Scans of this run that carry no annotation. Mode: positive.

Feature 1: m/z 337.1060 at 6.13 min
mz=146.849 | intensity=11
mz=194.948 | intensity=16
mz=216.065 | intensity=9
mz=239.862 | intensity=9
mz=257.018 | intensity=12
mz=262.019 | intensity=10
mz=267.019 | intensity=10
mz=285.892 | intensity=9
mz=291.986 | intensity=10
mz=303.958 | intensity=10
mz=331.997 | intensity=12
mz=334.863 | intensity=12
mz=335.181 | intensity=15
mz=337.107 | intensity=100

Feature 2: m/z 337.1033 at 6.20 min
mz=116.986 | intensity=9
mz=146.901 | intensity=8
mz=190.936 | intensity=8
mz=199.029 | intensity=8
mz=247.131 | intensity=11
mz=250.933 | intensity=10
mz=273.013 | intensity=10
mz=293.120 | intensity=8
mz=296.018 | intensity=8
mz=302.229 | intensity=7
mz=307.003 | intensity=13
mz=310.953 | intensity=7
mz=330.088 | intensity=11
mz=337.106 | intensity=100

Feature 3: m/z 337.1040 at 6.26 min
mz=141.018 | intensity=8
mz=146.000 | intensity=8
mz=193.102 | intensity=9
mz=252.941 | intensity=9
mz=256.987 | intensity=10
mz=277.907 | intensity=8
mz=279.771 | intensity=9
mz=287.100 | intensity=9
mz=303.832 | intensity=8
mz=308.901 | intensity=10
mz=309.892 | intensity=11
mz=316.193 | intensity=8
mz=321.252 | intensity=8
mz=337.105 | intensity=100

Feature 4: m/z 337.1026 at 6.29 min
mz=76.929 | intensity=6
mz=123.072 | intensity=6
mz=163.071 | intensity=7
mz=191.982 | intensity=9
mz=195.100 | intensity=10
mz=218.047 | intensity=7
mz=260.002 | intensity=8
mz=281.138 | intensity=6
mz=300.080 | intensity=6
mz=307.065 | intensity=7
mz=322.982 | intensity=8
mz=329.133 | intensity=6
mz=329.938 | intensity=5
mz=337.103 | intensity=100

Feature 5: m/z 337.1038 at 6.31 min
mz=125.033 | intensity=10
mz=149.939 | intensity=9
mz=159.008 | intensity=11
mz=193.049 | intensity=11
mz=204.026 | intensity=14
mz=246.990 | intensity=10
mz=259.043 | intensity=14
mz=267.959 | intensity=13
mz=271.089 | intensity=14
mz=271.874 | intensity=12
mz=298.116 | intensity=18
mz=321.937 | intensity=11
mz=335.078 | intensity=10
mz=337.108 | intensity=100

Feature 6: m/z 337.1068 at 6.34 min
mz=167.958 | intensity=8
mz=174.899 | intensity=11
mz=179.009 | intensity=8
mz=222.939 | intensity=10
mz=223.102 | intensity=9
mz=235.951 | intensity=9
mz=258.125 | intensity=12
mz=278.986 | intensity=8
mz=281.967 | intensity=11
mz=287.900 | intensity=8
mz=300.939 | intensity=16
mz=332.037 | intensity=12
mz=335.133 | intensity=10
mz=337.103 | intensity=100

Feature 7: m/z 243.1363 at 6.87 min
mz=125.055 | intensity=15
mz=143.997 | intensity=10
mz=175.030 | intensity=10
mz=179.981 | intensity=13
mz=188.999 | intensity=9
mz=193.003 | intensity=9
mz=193.051 | intensity=9
mz=197.967 | intensity=8
mz=198.045 | intensity=12
mz=221.047 | intensity=10
mz=222.067 | intensity=8
mz=231.932 | intensity=13
mz=237.123 | intensity=12
mz=243.134 | intensity=100

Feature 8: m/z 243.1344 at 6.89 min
mz=79.035 | intensity=9
mz=97.097 | intensity=16
mz=115.958 | intensity=8
mz=116.989 | intensity=9
mz=124.045 | intensity=15
mz=160.976 | intensity=12
mz=163.002 | intensity=10
mz=193.037 | intensity=8
mz=194.950 | intensity=8
mz=202.149 | intensity=10
mz=207.987 | intensity=16
mz=221.118 | intensity=10
mz=222.099 | intensity=10
mz=243.137 | intensity=100

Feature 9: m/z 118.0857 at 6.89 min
mz=76.931 | intensity=10
mz=118.086 | intensity=100

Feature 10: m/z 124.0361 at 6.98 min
mz=99.949 | intensity=15
mz=124.036 | intensity=100

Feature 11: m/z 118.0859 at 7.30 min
mz=76.932 | intensity=9
mz=118.086 | intensity=100

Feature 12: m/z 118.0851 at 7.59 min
mz=76.931 | intensity=6
mz=118.086 | intensity=100

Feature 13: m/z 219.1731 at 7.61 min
mz=98.974 | intensity=8
mz=123.111 | intensity=7
mz=157.976 | intensity=7
mz=162.014 | intensity=8
mz=176.027 | intensity=9
mz=176.968 | intensity=8
mz=177.021 | intensity=17
mz=178.960 | intensity=8
mz=189.000 | intensity=6
mz=190.989 | intensity=8
mz=196.966 | intensity=7
mz=198.018 | intensity=11
mz=212.992 | intensity=9
mz=219.176 | intensity=100

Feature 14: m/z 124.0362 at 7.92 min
mz=123.966 | intensity=7
mz=124.031 | intensity=38
mz=124.050 | intensity=7
mz=124.088 | intensity=100

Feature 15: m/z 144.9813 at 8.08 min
mz=84.958 | intensity=14
mz=104.046 | intensity=17
mz=121.965 | intensity=100
mz=123.962 | intensity=7
mz=131.949 | intensity=12
mz=140.948 | intensity=4
mz=144.983 | intensity=57

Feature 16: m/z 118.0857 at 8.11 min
mz=112.956 | intensity=12
mz=118.084 | intensity=100

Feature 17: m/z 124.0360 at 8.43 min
mz=82.928 | intensity=21
mz=107.061 | intensity=26
mz=120.973 | intensity=11
mz=121.011 | intensity=18
mz=124.039 | intensity=100

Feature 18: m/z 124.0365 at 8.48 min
mz=110.933 | intensity=22
mz=124.036 | intensity=100

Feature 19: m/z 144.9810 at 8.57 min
mz=80.927 | intensity=5
mz=84.956 | intensity=7
mz=121.965 | intensity=100
mz=133.962 | intensity=8
mz=144.980 | intensity=58

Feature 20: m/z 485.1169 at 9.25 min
mz=153.043 | intensity=9
mz=211.084 | intensity=4
mz=223.077 | intensity=5
mz=234.970 | intensity=4
mz=279.034 | intensity=4
mz=332.100 | intensity=5
mz=373.131 | intensity=4
mz=396.971 | intensity=6
mz=444.415 | intensity=7
mz=449.094 | intensity=6
mz=452.915 | intensity=6
mz=460.948 | intensity=4
mz=482.235 | intensity=5
mz=485.113 | intensity=100

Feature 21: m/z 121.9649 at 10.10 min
mz=111.000 | intensity=6
mz=121.963 | intensity=100

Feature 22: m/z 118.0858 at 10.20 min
mz=76.931 | intensity=11
mz=94.943 | intensity=12
mz=118.084 | intensity=100

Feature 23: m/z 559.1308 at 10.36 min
mz=201.914 | intensity=3
mz=215.999 | intensity=2
mz=223.072 | intensity=2
mz=247.240 | intensity=3
mz=288.019 | intensity=2
mz=306.202 | intensity=3
mz=323.101 | intensity=2
mz=371.094 | intensity=3
mz=373.104 | intensity=4
mz=501.053 | intensity=2
mz=519.130 | intensity=3
mz=532.843 | intensity=2
mz=556.984 | intensity=2
mz=559.129 | intensity=100

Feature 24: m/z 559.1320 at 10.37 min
mz=109.066 | intensity=4
mz=190.992 | intensity=4
mz=210.881 | intensity=4
mz=223.055 | intensity=3
mz=300.810 | intensity=3
mz=311.884 | intensity=3
mz=355.057 | intensity=4
mz=371.102 | intensity=4
mz=372.719 | intensity=3
mz=374.111 | intensity=7
mz=431.090 | intensity=3
mz=509.163 | intensity=4
mz=557.242 | intensity=4
mz=559.130 | intensity=100

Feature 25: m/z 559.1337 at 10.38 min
mz=82.937 | intensity=5
mz=251.019 | intensity=5
mz=275.815 | intensity=5
mz=299.064 | intensity=5
mz=356.080 | intensity=5
mz=373.105 | intensity=4
mz=374.092 | intensity=5
mz=376.742 | intensity=5
mz=393.853 | intensity=5
mz=463.682 | intensity=3
mz=549.011 | intensity=5
mz=552.916 | intensity=4
mz=555.757 | intensity=3
mz=559.136 | intensity=100

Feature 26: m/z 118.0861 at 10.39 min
mz=94.943 | intensity=7
mz=118.085 | intensity=100

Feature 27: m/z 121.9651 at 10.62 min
mz=80.933 | intensity=7
mz=98.940 | intensity=3
mz=100.937 | intensity=3
mz=108.964 | intensity=8
mz=119.012 | intensity=7
mz=121.963 | intensity=100

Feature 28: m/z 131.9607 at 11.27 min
mz=121.965 | intensity=100
mz=125.952 | intensity=11
mz=127.937 | intensity=5
mz=131.961 | intensity=6

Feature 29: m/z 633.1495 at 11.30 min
mz=147.003 | intensity=6
mz=215.999 | intensity=6
mz=216.994 | intensity=5
mz=225.047 | intensity=5
mz=226.049 | intensity=5
mz=227.034 | intensity=5
mz=272.985 | intensity=6
mz=301.058 | intensity=8
mz=357.072 | intensity=5
mz=373.040 | intensity=10
mz=373.099 | intensity=6
mz=531.998 | intensity=5
mz=631.435 | intensity=5
mz=633.150 | intensity=100

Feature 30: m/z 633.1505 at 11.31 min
mz=225.043 | intensity=4
mz=285.006 | intensity=2
mz=299.069 | intensity=7
mz=306.217 | intensity=3
mz=331.159 | intensity=2
mz=357.074 | intensity=8
mz=359.064 | intensity=3
mz=371.108 | intensity=4
mz=372.093 | intensity=4
mz=373.108 | intensity=4
mz=377.086 | intensity=2
mz=529.028 | intensity=4
mz=531.968 | intensity=2
mz=633.150 | intensity=100

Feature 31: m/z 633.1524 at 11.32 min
mz=123.078 | intensity=4
mz=204.124 | intensity=4
mz=254.980 | intensity=4
mz=279.220 | intensity=4
mz=372.099 | intensity=4
mz=421.157 | intensity=5
mz=426.258 | intensity=4
mz=432.425 | intensity=5
mz=446.116 | intensity=5
mz=477.100 | intensity=4
mz=594.153 | intensity=4
mz=610.006 | intensity=4
mz=613.236 | intensity=4
mz=633.152 | intensity=100

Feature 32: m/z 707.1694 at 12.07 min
mz=235.960 | intensity=3
mz=249.169 | intensity=4
mz=327.154 | intensity=6
mz=341.020 | intensity=6
mz=373.102 | intensity=11
mz=383.062 | intensity=3
mz=398.996 | intensity=4
mz=416.832 | intensity=3
mz=447.842 | intensity=3
mz=559.531 | intensity=5
mz=624.516 | intensity=7
mz=694.518 | intensity=4
mz=705.464 | intensity=7
mz=707.162 | intensity=100

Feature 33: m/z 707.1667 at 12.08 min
mz=184.890 | intensity=2
mz=223.063 | intensity=4
mz=283.028 | intensity=2
mz=299.016 | intensity=1
mz=301.069 | intensity=2
mz=317.089 | intensity=2
mz=337.095 | intensity=2
mz=356.074 | intensity=2
mz=373.102 | intensity=1
mz=429.097 | intensity=2
mz=441.299 | intensity=1
mz=653.919 | intensity=2
mz=705.490 | intensity=3
mz=707.168 | intensity=100

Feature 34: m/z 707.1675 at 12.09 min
mz=80.947 | intensity=2
mz=223.052 | intensity=2
mz=250.102 | intensity=2
mz=337.093 | intensity=2
mz=356.069 | intensity=2
mz=373.090 | intensity=2
mz=378.925 | intensity=2
mz=410.997 | intensity=2
mz=430.103 | intensity=2
mz=446.125 | intensity=3
mz=447.129 | intensity=3
mz=448.125 | intensity=2
mz=449.111 | intensity=2
mz=707.168 | intensity=100

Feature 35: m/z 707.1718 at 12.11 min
mz=207.039 | intensity=7
mz=251.094 | intensity=7
mz=295.150 | intensity=7
mz=301.070 | intensity=7
mz=343.926 | intensity=7
mz=357.066 | intensity=14
mz=421.210 | intensity=7
mz=431.089 | intensity=11
mz=476.984 | intensity=7
mz=499.761 | intensity=7
mz=570.860 | intensity=6
mz=620.395 | intensity=8
mz=661.031 | intensity=8
mz=707.166 | intensity=100

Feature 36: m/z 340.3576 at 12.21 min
mz=102.093 | intensity=16
mz=295.933 | intensity=8
mz=296.152 | intensity=8
mz=302.824 | intensity=10
mz=315.909 | intensity=10
mz=316.010 | intensity=7
mz=340.361 | intensity=100

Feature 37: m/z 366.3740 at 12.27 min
mz=93.070 | intensity=11
mz=111.003 | intensity=11
mz=111.114 | intensity=12
mz=114.090 | intensity=14
mz=139.112 | intensity=23
mz=151.145 | intensity=17
mz=156.142 | intensity=11
mz=168.057 | intensity=14
mz=198.183 | intensity=9
mz=205.190 | intensity=10
mz=237.995 | intensity=11
mz=246.973 | intensity=11
mz=261.245 | intensity=18
mz=366.376 | intensity=100

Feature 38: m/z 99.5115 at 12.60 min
mz=82.068 | intensity=22
mz=88.004 | intensity=100
mz=89.003 | intensity=17
mz=97.007 | intensity=43
mz=98.008 | intensity=56

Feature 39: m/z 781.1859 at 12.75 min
mz=91.058 | intensity=4
mz=223.058 | intensity=4
mz=297.081 | intensity=3
mz=299.054 | intensity=3
mz=318.208 | intensity=2
mz=359.024 | intensity=4
mz=371.099 | intensity=4
mz=372.105 | intensity=5
mz=434.234 | intensity=2
mz=446.126 | intensity=3
mz=447.107 | intensity=4
mz=504.115 | intensity=3
mz=779.519 | intensity=3
mz=781.190 | intensity=100

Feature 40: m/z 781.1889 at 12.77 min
mz=223.012 | intensity=2
mz=223.063 | intensity=3
mz=285.010 | intensity=6
mz=287.025 | intensity=3
mz=297.083 | intensity=3
mz=325.981 | intensity=2
mz=372.110 | intensity=4
mz=373.103 | intensity=9
mz=374.098 | intensity=4
mz=429.093 | intensity=2
mz=430.088 | intensity=5
mz=446.122 | intensity=4
mz=447.119 | intensity=5
mz=781.186 | intensity=100

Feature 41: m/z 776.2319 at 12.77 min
mz=225.041 | intensity=47
mz=266.996 | intensity=100
mz=282.050 | intensity=38
mz=299.062 | intensity=72
mz=300.069 | intensity=34
mz=355.074 | intensity=89
mz=356.077 | intensity=32
mz=359.023 | intensity=35
mz=371.094 | intensity=76
mz=373.095 | intensity=38
mz=429.092 | intensity=44
mz=445.113 | intensity=35
mz=447.141 | intensity=29
mz=503.111 | intensity=46

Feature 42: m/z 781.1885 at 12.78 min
mz=123.050 | intensity=5
mz=227.055 | intensity=4
mz=229.143 | intensity=4
mz=300.059 | intensity=6
mz=351.284 | intensity=4
mz=355.073 | intensity=4
mz=361.028 | intensity=4
mz=371.104 | intensity=14
mz=372.104 | intensity=7
mz=373.103 | intensity=6
mz=445.138 | intensity=6
mz=447.118 | intensity=4
mz=487.945 | intensity=5
mz=781.194 | intensity=100

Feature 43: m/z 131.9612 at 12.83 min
mz=86.095 | intensity=6
mz=118.023 | intensity=5
mz=121.965 | intensity=100
mz=122.030 | intensity=4
mz=131.962 | intensity=15

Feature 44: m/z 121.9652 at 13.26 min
mz=108.946 | intensity=1
mz=121.964 | intensity=100

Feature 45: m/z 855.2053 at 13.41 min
mz=223.068 | intensity=12
mz=266.994 | intensity=8
mz=297.080 | intensity=8
mz=299.062 | intensity=12
mz=355.068 | intensity=21
mz=356.070 | intensity=14
mz=357.066 | intensity=11
mz=360.024 | intensity=11
mz=371.103 | intensity=31
mz=372.102 | intensity=10
mz=372.117 | intensity=11
mz=373.096 | intensity=9
mz=445.110 | intensity=10
mz=855.209 | intensity=100

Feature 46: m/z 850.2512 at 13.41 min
mz=149.043 | intensity=35
mz=207.030 | intensity=34
mz=223.064 | intensity=30
mz=225.039 | intensity=53
mz=267.001 | intensity=24
mz=285.011 | intensity=67
mz=299.063 | intensity=61
mz=355.072 | intensity=85
mz=356.066 | intensity=43
mz=359.026 | intensity=59
mz=371.100 | intensity=100
mz=445.132 | intensity=38
mz=446.125 | intensity=49
mz=807.994 | intensity=31

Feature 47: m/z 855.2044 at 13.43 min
mz=223.063 | intensity=8
mz=227.026 | intensity=8
mz=227.046 | intensity=9
mz=285.007 | intensity=11
mz=299.064 | intensity=8
mz=300.062 | intensity=11
mz=301.062 | intensity=12
mz=358.068 | intensity=7
mz=371.103 | intensity=19
mz=372.109 | intensity=16
mz=373.104 | intensity=15
mz=374.101 | intensity=8
mz=615.588 | intensity=7
mz=855.207 | intensity=100

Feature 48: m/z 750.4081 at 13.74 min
mz=315.062 | intensity=5
mz=317.035 | intensity=6
mz=331.143 | intensity=6
mz=387.719 | intensity=4
mz=487.175 | intensity=4
mz=489.164 | intensity=6
mz=505.198 | intensity=4
mz=654.338 | intensity=4
mz=693.353 | intensity=8
mz=709.321 | intensity=6
mz=709.381 | intensity=100
mz=710.387 | intensity=48
mz=711.379 | intensity=51
mz=712.379 | intensity=22

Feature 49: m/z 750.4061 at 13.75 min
mz=255.039 | intensity=3
mz=301.023 | intensity=3
mz=331.148 | intensity=5
mz=637.283 | intensity=3
mz=654.322 | intensity=3
mz=693.349 | intensity=7
mz=694.352 | intensity=3
mz=695.352 | intensity=4
mz=709.381 | intensity=100
mz=710.380 | intensity=45
mz=711.383 | intensity=53
mz=712.382 | intensity=18
mz=713.381 | intensity=7
mz=750.409 | intensity=3

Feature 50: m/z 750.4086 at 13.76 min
mz=219.088 | intensity=3
mz=331.146 | intensity=3
mz=471.150 | intensity=2
mz=472.148 | intensity=2
mz=473.153 | intensity=3
mz=521.236 | intensity=2
mz=693.353 | intensity=9
mz=694.348 | intensity=4
mz=695.337 | intensity=6
mz=696.364 | intensity=2
mz=709.379 | intensity=100
mz=710.383 | intensity=43
mz=711.379 | intensity=46
mz=712.384 | intensity=12

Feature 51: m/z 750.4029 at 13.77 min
mz=271.079 | intensity=3
mz=331.144 | intensity=4
mz=333.066 | intensity=3
mz=471.149 | intensity=3
mz=631.429 | intensity=3
mz=693.351 | intensity=16
mz=694.351 | intensity=5
mz=695.344 | intensity=4
mz=696.347 | intensity=2
mz=709.378 | intensity=100
mz=710.382 | intensity=38
mz=711.381 | intensity=38
mz=712.379 | intensity=12
mz=713.388 | intensity=2

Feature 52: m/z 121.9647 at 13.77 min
mz=100.945 | intensity=3
mz=121.965 | intensity=100

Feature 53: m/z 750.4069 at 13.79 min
mz=219.093 | intensity=6
mz=315.056 | intensity=2
mz=331.142 | intensity=5
mz=387.222 | intensity=3
mz=431.115 | intensity=2
mz=637.284 | intensity=2
mz=693.346 | intensity=14
mz=694.357 | intensity=7
mz=695.352 | intensity=6
mz=696.363 | intensity=3
mz=709.382 | intensity=100
mz=710.383 | intensity=41
mz=711.380 | intensity=39
mz=712.385 | intensity=13

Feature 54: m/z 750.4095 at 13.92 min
mz=219.093 | intensity=8
mz=331.149 | intensity=10
mz=387.210 | intensity=9
mz=471.156 | intensity=12
mz=473.154 | intensity=7
mz=505.193 | intensity=6
mz=677.308 | intensity=6
mz=693.348 | intensity=13
mz=694.371 | intensity=11
mz=709.380 | intensity=100
mz=710.385 | intensity=42
mz=711.284 | intensity=8
mz=711.378 | intensity=42
mz=712.389 | intensity=11

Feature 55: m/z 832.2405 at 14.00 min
mz=223.154 | intensity=16
mz=225.042 | intensity=20
mz=239.094 | intensity=32
mz=241.087 | intensity=24
mz=282.057 | intensity=15
mz=295.104 | intensity=15
mz=299.064 | intensity=35
mz=355.068 | intensity=100
mz=356.073 | intensity=23
mz=357.063 | intensity=33
mz=359.028 | intensity=22
mz=429.089 | intensity=18
mz=503.110 | intensity=19
mz=832.233 | intensity=51

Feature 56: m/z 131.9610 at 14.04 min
mz=100.505 | intensity=14
mz=108.518 | intensity=9
mz=109.496 | intensity=13
mz=110.244 | intensity=5
mz=117.527 | intensity=11
mz=121.966 | intensity=100
mz=131.960 | intensity=32

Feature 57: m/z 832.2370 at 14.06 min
mz=225.034 | intensity=34
mz=239.092 | intensity=48
mz=285.010 | intensity=18
mz=299.060 | intensity=36
mz=310.019 | intensity=14
mz=329.147 | intensity=15
mz=341.015 | intensity=14
mz=344.974 | intensity=22
mz=355.066 | intensity=100
mz=357.070 | intensity=19
mz=400.982 | intensity=19
mz=503.104 | intensity=19
mz=504.103 | intensity=15
mz=832.234 | intensity=53

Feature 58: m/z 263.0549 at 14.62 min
mz=121.963 | intensity=44
mz=123.966 | intensity=7
mz=144.954 | intensity=6
mz=144.983 | intensity=50
mz=149.976 | intensity=7
mz=179.010 | intensity=7
mz=181.003 | intensity=100
mz=182.003 | intensity=9
mz=183.000 | intensity=37
mz=191.000 | intensity=8
mz=191.992 | intensity=6
mz=204.016 | intensity=54
mz=206.015 | intensity=22
mz=243.122 | intensity=5

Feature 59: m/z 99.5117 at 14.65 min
mz=78.998 | intensity=8
mz=84.946 | intensity=3
mz=88.004 | intensity=51
mz=89.001 | intensity=22
mz=90.002 | intensity=7
mz=92.929 | intensity=4
mz=92.949 | intensity=7
mz=93.011 | intensity=6
mz=94.942 | intensity=3
mz=97.009 | intensity=100
mz=97.114 | intensity=5
mz=98.008 | intensity=28

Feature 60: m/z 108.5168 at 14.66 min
mz=74.930 | intensity=3
mz=88.005 | intensity=6
mz=97.009 | intensity=10
mz=98.012 | intensity=100
mz=98.949 | intensity=6
mz=101.014 | intensity=3
mz=103.015 | intensity=3
mz=106.012 | intensity=4
mz=107.015 | intensity=4

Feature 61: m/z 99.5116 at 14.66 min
mz=78.999 | intensity=2
mz=87.006 | intensity=3
mz=88.004 | intensity=43
mz=89.001 | intensity=10
mz=89.916 | intensity=2
mz=95.996 | intensity=2
mz=97.009 | intensity=100
mz=98.006 | intensity=34

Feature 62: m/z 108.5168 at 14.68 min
mz=78.000 | intensity=7
mz=83.996 | intensity=8
mz=85.003 | intensity=8
mz=88.022 | intensity=8
mz=89.010 | intensity=9
mz=92.951 | intensity=5
mz=95.011 | intensity=8
mz=98.013 | intensity=100
mz=98.951 | intensity=9
mz=106.017 | intensity=22

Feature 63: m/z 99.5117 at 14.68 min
mz=88.004 | intensity=34
mz=89.002 | intensity=9
mz=96.007 | intensity=2
mz=97.009 | intensity=100
mz=98.007 | intensity=21

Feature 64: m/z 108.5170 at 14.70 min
mz=77.999 | intensity=29
mz=78.081 | intensity=6
mz=82.929 | intensity=6
mz=86.001 | intensity=6
mz=87.003 | intensity=58
mz=88.003 | intensity=17
mz=89.005 | intensity=8
mz=96.009 | intensity=100
mz=97.014 | intensity=12
mz=97.026 | intensity=12
mz=98.014 | intensity=38
mz=98.941 | intensity=8
mz=105.013 | intensity=8
mz=107.017 | intensity=8

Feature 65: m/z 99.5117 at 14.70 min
mz=78.997 | intensity=8
mz=80.936 | intensity=3
mz=82.997 | intensity=3
mz=87.004 | intensity=11
mz=88.004 | intensity=26
mz=89.001 | intensity=5
mz=89.951 | intensity=2
mz=90.947 | intensity=4
mz=96.008 | intensity=12
mz=97.009 | intensity=100
mz=97.081 | intensity=3
mz=98.007 | intensity=15

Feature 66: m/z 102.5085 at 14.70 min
mz=79.017 | intensity=11
mz=81.015 | intensity=7
mz=83.930 | intensity=4
mz=84.956 | intensity=3
mz=88.023 | intensity=100
mz=88.083 | intensity=3
mz=91.002 | intensity=22
mz=92.002 | intensity=6
mz=97.026 | intensity=77
mz=99.025 | intensity=9
mz=100.007 | intensity=9
mz=100.034 | intensity=10

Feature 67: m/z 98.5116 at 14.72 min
mz=78.001 | intensity=6
mz=86.005 | intensity=3
mz=86.982 | intensity=3
mz=87.004 | intensity=82
mz=87.094 | intensity=3
mz=88.004 | intensity=9
mz=88.949 | intensity=4
mz=89.939 | intensity=3
mz=90.948 | intensity=7
mz=95.010 | intensity=4
mz=95.977 | intensity=3
mz=96.009 | intensity=100
mz=97.010 | intensity=48

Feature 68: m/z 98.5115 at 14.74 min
mz=77.998 | intensity=13
mz=78.999 | intensity=2
mz=86.005 | intensity=8
mz=86.926 | intensity=3
mz=87.004 | intensity=100
mz=88.003 | intensity=2
mz=96.008 | intensity=99
mz=97.009 | intensity=19

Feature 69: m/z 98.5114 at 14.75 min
mz=77.997 | intensity=4
mz=79.016 | intensity=4
mz=86.007 | intensity=2
mz=87.003 | intensity=100
mz=87.043 | intensity=4
mz=88.003 | intensity=7
mz=90.011 | intensity=2
mz=90.946 | intensity=3
mz=95.011 | intensity=6
mz=96.009 | intensity=90
mz=97.008 | intensity=18

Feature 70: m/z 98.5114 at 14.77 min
mz=77.999 | intensity=10
mz=86.004 | intensity=6
mz=87.003 | intensity=100
mz=87.999 | intensity=2
mz=90.947 | intensity=6
mz=95.011 | intensity=3
mz=96.009 | intensity=68
mz=97.008 | intensity=7

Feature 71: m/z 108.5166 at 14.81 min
mz=77.998 | intensity=11
mz=86.006 | intensity=18
mz=87.003 | intensity=98
mz=87.038 | intensity=4
mz=88.020 | intensity=4
mz=95.009 | intensity=13
mz=96.009 | intensity=100
mz=97.028 | intensity=32
mz=98.015 | intensity=7
mz=98.062 | intensity=4
mz=99.946 | intensity=7
mz=105.014 | intensity=22
mz=106.010 | intensity=4
mz=106.034 | intensity=21

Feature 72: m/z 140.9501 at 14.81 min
mz=84.958 | intensity=10
mz=88.948 | intensity=7
mz=98.973 | intensity=42
mz=102.945 | intensity=6
mz=113.955 | intensity=8
mz=116.990 | intensity=14
mz=118.014 | intensity=7
mz=118.034 | intensity=9
mz=118.941 | intensity=12
mz=126.044 | intensity=7
mz=128.952 | intensity=12
mz=134.996 | intensity=10
mz=136.954 | intensity=9
mz=140.949 | intensity=100

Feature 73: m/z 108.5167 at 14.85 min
mz=78.001 | intensity=10
mz=79.017 | intensity=4
mz=83.002 | intensity=4
mz=86.005 | intensity=9
mz=87.003 | intensity=100
mz=90.938 | intensity=4
mz=95.011 | intensity=4
mz=95.870 | intensity=4
mz=96.009 | intensity=65
mz=97.028 | intensity=19
mz=98.013 | intensity=7
mz=99.950 | intensity=16
mz=105.011 | intensity=4
mz=106.035 | intensity=8

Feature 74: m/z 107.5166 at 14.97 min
mz=77.999 | intensity=24
mz=82.994 | intensity=5
mz=86.007 | intensity=18
mz=87.004 | intensity=100
mz=90.945 | intensity=16
mz=96.010 | intensity=40
mz=98.014 | intensity=5
mz=99.947 | intensity=9
mz=105.014 | intensity=9

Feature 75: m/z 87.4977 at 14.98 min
mz=86.016 | intensity=10
mz=86.503 | intensity=7
mz=87.004 | intensity=100

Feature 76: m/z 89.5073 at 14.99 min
mz=77.997 | intensity=11
mz=79.942 | intensity=3
mz=79.998 | intensity=4
mz=86.005 | intensity=4
mz=87.004 | intensity=100
mz=87.046 | intensity=3
mz=87.945 | intensity=4
mz=88.005 | intensity=9

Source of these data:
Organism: Citrus medica
Instrument: maXis 4G
Study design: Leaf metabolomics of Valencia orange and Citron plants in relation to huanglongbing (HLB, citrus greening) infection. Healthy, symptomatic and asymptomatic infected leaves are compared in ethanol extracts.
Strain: Citron
Material: leaf
Extract: ethanol
Study: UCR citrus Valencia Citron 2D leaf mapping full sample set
